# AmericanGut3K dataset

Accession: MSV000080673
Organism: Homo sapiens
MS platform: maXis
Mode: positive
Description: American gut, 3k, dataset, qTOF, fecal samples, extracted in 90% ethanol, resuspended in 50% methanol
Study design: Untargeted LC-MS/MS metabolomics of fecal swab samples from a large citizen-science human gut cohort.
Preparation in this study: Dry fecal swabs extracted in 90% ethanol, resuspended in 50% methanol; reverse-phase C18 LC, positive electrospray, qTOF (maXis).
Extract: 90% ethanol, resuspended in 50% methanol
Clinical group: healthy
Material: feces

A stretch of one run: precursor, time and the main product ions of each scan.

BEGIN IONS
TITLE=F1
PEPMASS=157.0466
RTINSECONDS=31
83.014 9
106.988 8
112.106 8
125.001 16
127.995 8
135.105 13
152.962 5
153.003 6
157.047 100
END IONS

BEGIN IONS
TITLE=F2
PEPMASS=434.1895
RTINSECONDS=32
127.083 16
153.056 11
169.095 20
200.065 11
201.071 19
209.053 13
283.280 11
286.066 10
289.177 11
434.194 100
END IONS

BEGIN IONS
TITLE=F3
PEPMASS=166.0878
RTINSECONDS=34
84.960 17
85.087 7
102.972 13
109.064 7
120.080 100
140.041 9
142.963 6
147.115 5
148.979 6
166.087 17
END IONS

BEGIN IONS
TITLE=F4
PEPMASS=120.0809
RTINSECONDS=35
103.054 12
120.081 100
END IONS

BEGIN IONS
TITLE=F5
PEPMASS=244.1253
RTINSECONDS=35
98.096 11
105.073 11
140.986 9
146.095 13
158.093 11
169.051 10
171.925 10
178.963 10
232.078 9
244.126 100
END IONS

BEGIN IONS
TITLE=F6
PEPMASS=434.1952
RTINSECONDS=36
127.090 9
146.167 6
201.068 20
216.086 7
304.123 7
321.152 7
323.156 13
374.161 7
392.185 7
434.190 100
END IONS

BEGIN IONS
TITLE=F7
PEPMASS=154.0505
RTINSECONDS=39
113.964 16
131.974 5
146.996 6
154.051 100
END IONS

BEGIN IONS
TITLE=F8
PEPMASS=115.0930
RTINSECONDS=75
74.937 43
79.049 83
96.081 38
97.006 47
115.096 100
END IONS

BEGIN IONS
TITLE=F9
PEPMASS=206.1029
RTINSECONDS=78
108.042 4
118.064 17
132.082 6
135.940 4
144.082 6
146.061 30
159.091 10
160.078 4
170.064 7
188.072 100
END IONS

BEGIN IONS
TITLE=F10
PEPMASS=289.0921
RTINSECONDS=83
121.064 46
171.060 44
196.076 48
227.206 56
243.142 48
249.895 58
253.228 54
263.256 100
265.084 46
273.043 56
END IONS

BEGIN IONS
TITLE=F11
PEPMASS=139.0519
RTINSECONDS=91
79.020 7
99.948 7
100.028 8
100.986 7
101.033 7
104.029 6
113.966 9
126.037 8
128.041 13
139.051 100
END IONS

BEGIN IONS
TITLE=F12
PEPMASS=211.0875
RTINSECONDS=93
84.961 11
95.087 9
130.999 9
162.035 12
162.899 8
180.081 11
191.989 11
192.100 14
196.068 11
211.085 100
END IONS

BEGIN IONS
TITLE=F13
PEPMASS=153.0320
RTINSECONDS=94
103.043 100
111.024 88
120.024 62
124.076 65
126.041 60
129.029 90
133.032 58
136.030 98
142.041 33
151.031 54
END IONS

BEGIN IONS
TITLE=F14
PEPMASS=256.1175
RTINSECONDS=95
89.059 24
133.085 39
137.074 5
177.109 5
178.104 5
202.928 7
212.904 6
215.907 5
238.123 5
239.149 100
END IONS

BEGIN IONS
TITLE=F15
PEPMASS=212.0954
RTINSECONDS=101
89.059 21
117.093 34
133.967 24
168.071 46
169.075 23
183.090 23
184.096 25
196.063 68
207.988 25
212.093 100
END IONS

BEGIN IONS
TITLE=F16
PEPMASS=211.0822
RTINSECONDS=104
136.096 58
140.064 39
142.056 39
154.062 45
168.068 73
168.973 42
169.063 39
182.083 61
196.064 100
198.954 49
END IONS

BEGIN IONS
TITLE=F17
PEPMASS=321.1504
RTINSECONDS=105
163.073 9
171.136 12
275.016 8
276.126 9
277.121 8
299.017 9
299.056 8
303.141 37
319.141 12
321.154 100
END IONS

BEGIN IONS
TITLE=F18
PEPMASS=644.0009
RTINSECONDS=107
291.941 9
297.259 10
320.883 9
420.957 11
470.983 9
525.038 9
561.853 9
576.378 9
641.019 16
644.007 100
END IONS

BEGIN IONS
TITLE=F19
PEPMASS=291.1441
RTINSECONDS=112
100.989 9
120.081 8
122.059 7
229.085 8
245.134 11
249.982 8
254.758 7
259.115 41
289.087 8
291.143 100
END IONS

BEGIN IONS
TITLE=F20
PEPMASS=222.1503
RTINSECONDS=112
101.060 8
103.082 10
117.039 8
122.098 38
139.024 9
149.010 9
175.073 9
199.087 9
201.008 8
222.149 100
END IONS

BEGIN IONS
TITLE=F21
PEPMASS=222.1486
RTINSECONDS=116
75.064 8
122.098 13
142.066 6
165.050 8
180.020 7
200.232 6
203.923 7
205.197 9
212.020 7
222.151 100
END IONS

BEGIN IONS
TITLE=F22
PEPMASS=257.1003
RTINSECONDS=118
89.059 7
149.064 6
154.105 8
155.098 8
171.035 8
171.081 13
192.878 8
196.096 7
239.144 8
257.099 100
END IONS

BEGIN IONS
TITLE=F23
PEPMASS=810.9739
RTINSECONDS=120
128.070 23
138.057 11
168.067 16
170.082 42
188.094 100
200.059 12
218.068 25
423.165 22
608.226 36
810.971 11
END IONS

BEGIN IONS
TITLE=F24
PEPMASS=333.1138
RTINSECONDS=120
83.015 77
99.091 85
116.076 100
126.090 72
159.981 82
231.082 72
274.915 72
275.107 92
276.076 72
289.092 82
END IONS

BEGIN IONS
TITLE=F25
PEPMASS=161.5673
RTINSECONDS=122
91.021 9
100.991 17
109.026 13
119.002 21
126.045 57
135.051 35
137.009 9
139.051 100
148.059 71
152.056 14
END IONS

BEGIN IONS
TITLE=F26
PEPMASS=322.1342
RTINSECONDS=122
167.082 3
175.062 3
207.063 2
262.132 7
305.148 3
315.139 3
317.196 2
319.144 5
320.140 100
322.137 18
END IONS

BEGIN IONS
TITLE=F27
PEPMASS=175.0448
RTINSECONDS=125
113.038 2
120.025 3
122.046 2
126.044 4
133.033 11
135.049 2
142.039 3
146.042 16
155.048 35
175.045 100
END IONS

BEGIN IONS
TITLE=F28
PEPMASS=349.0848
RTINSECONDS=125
151.028 3
159.034 3
177.044 14
195.055 9
203.058 3
221.068 10
265.096 4
291.074 4
347.168 4
349.086 100
END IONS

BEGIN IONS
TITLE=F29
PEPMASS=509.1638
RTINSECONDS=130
167.004 8
265.109 8
283.125 8
331.170 6
358.002 8
428.151 7
432.045 7
460.088 8
468.107 7
509.168 100
END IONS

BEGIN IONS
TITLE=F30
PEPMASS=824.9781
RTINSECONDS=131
128.070 39
138.057 37
168.065 29
170.081 64
182.047 15
188.093 100
189.097 16
421.139 15
608.232 41
609.239 13
END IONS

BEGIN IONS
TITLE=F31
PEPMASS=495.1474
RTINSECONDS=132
175.159 3
229.106 4
289.107 5
329.124 4
370.995 4
375.204 10
376.194 3
479.181 4
493.180 3
495.150 100
END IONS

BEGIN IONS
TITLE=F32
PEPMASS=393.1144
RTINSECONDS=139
175.103 4
177.048 4
207.060 6
233.071 10
245.079 6
251.078 4
257.121 5
335.099 14
391.191 22
393.112 100
END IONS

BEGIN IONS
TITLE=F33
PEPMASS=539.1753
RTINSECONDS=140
231.116 6
275.096 3
349.171 3
377.225 3
387.143 3
401.152 3
410.222 3
419.233 4
537.160 5
539.172 100
END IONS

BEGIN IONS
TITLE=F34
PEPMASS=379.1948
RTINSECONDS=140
319.136 22
320.141 2
377.142 100
379.193 5
END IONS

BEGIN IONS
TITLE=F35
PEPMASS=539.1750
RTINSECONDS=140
124.999 2
243.086 2
263.184 3
378.142 3
402.109 2
404.150 2
406.030 2
419.230 17
420.137 2
539.174 100
END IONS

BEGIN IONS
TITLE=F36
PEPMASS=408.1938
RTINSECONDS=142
92.988 4
231.088 5
277.093 4
306.164 4
319.138 15
363.163 9
365.936 4
406.197 5
406.232 6
408.192 100
END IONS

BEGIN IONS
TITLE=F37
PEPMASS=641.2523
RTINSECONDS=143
89.059 20
133.086 22
156.011 12
177.113 11
221.139 2
271.031 15
327.200 2
371.227 100
372.233 17
373.236 3
END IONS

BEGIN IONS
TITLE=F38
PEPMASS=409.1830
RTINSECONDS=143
349.184 6
407.189 88
409.183 100
END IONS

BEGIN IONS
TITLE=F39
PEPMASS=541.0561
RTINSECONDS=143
92.051 3
156.012 53
157.014 4
271.032 100
272.035 12
273.030 12
END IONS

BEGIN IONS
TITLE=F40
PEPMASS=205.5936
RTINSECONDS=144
126.044 15
130.041 6
139.051 25
145.016 10
148.057 8
161.065 85
163.026 31
181.039 17
183.080 100
189.042 19
END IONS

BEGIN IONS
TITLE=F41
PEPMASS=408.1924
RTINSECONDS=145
349.184 50
350.187 10
408.193 100
END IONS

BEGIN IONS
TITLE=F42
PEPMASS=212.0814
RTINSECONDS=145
135.047 2
139.052 7
148.052 4
151.027 2
161.065 10
163.028 5
183.079 25
205.016 3
207.054 4
212.081 100
END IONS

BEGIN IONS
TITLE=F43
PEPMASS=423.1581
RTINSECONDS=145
305.156 2
363.163 20
364.167 4
421.168 100
423.162 10
END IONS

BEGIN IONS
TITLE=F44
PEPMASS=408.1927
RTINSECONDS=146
349.184 59
350.185 10
408.192 100
END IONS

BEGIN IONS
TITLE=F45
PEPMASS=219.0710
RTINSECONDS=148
139.053 8
146.041 14
151.023 4
155.047 10
161.067 14
168.054 28
181.062 7
190.068 44
207.051 4
219.071 100
END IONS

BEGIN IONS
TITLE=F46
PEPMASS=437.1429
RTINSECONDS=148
207.056 2
225.070 2
233.067 2
247.092 2
277.098 4
335.107 2
379.125 7
435.155 3
435.223 23
437.139 100
END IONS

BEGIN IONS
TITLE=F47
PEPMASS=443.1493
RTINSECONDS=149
123.050 6
133.089 12
236.121 11
300.209 6
383.106 8
385.143 27
386.138 7
399.187 9
441.154 7
443.150 100
END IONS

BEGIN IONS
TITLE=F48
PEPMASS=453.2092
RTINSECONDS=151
393.211 2
407.189 1
451.215 72
453.211 100
END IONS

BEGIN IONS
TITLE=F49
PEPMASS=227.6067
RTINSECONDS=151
139.051 17
145.017 13
161.065 56
163.028 27
181.041 9
183.078 59
189.044 19
205.091 100
207.054 40
225.066 20
END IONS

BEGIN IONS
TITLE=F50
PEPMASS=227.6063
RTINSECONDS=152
139.051 19
145.018 14
148.055 14
161.065 91
163.029 40
181.038 19
183.078 69
189.047 25
205.093 100
207.055 44
END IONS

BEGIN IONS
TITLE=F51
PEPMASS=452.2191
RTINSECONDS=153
393.210 54
394.213 10
452.219 100
END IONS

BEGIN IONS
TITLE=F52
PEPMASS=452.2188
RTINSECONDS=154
393.210 60
394.213 8
452.218 100
END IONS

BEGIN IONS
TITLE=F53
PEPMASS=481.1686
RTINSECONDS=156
87.046 6
207.050 5
251.079 5
349.195 3
393.209 4
423.149 8
423.230 5
479.179 4
479.247 38
481.166 100
END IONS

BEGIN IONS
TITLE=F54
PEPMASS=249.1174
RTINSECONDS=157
161.066 6
163.027 5
181.041 2
183.078 6
189.044 2
205.092 6
207.055 6
227.105 15
233.070 4
249.118 100
END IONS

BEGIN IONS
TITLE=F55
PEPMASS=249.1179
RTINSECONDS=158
161.066 6
163.028 5
181.039 3
183.080 4
189.043 3
205.092 9
207.054 10
227.104 14
233.070 5
249.118 100
END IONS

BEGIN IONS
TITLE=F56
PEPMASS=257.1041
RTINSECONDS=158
138.034 22
147.036 19
160.048 18
179.003 12
182.057 27
205.017 23
205.077 14
235.091 19
249.042 15
257.103 100
END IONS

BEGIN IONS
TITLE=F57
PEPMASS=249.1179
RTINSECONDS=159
139.050 2
161.065 5
163.027 3
183.080 7
205.093 6
207.053 7
225.066 2
227.104 14
233.072 5
249.118 100
END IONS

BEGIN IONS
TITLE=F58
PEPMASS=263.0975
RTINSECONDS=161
139.052 13
146.042 17
155.047 13
161.065 15
168.055 38
183.079 11
203.076 17
212.081 14
234.094 14
263.098 100
END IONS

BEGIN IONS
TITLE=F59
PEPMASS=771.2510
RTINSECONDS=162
103.041 37
133.087 10
147.065 10
156.013 14
285.022 43
287.021 9
441.234 12
487.240 100
488.246 17
757.369 8
END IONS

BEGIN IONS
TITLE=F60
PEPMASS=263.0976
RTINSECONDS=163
144.069 15
146.041 25
161.064 12
168.055 28
183.079 22
190.071 16
212.081 24
225.089 13
234.095 13
263.097 100
END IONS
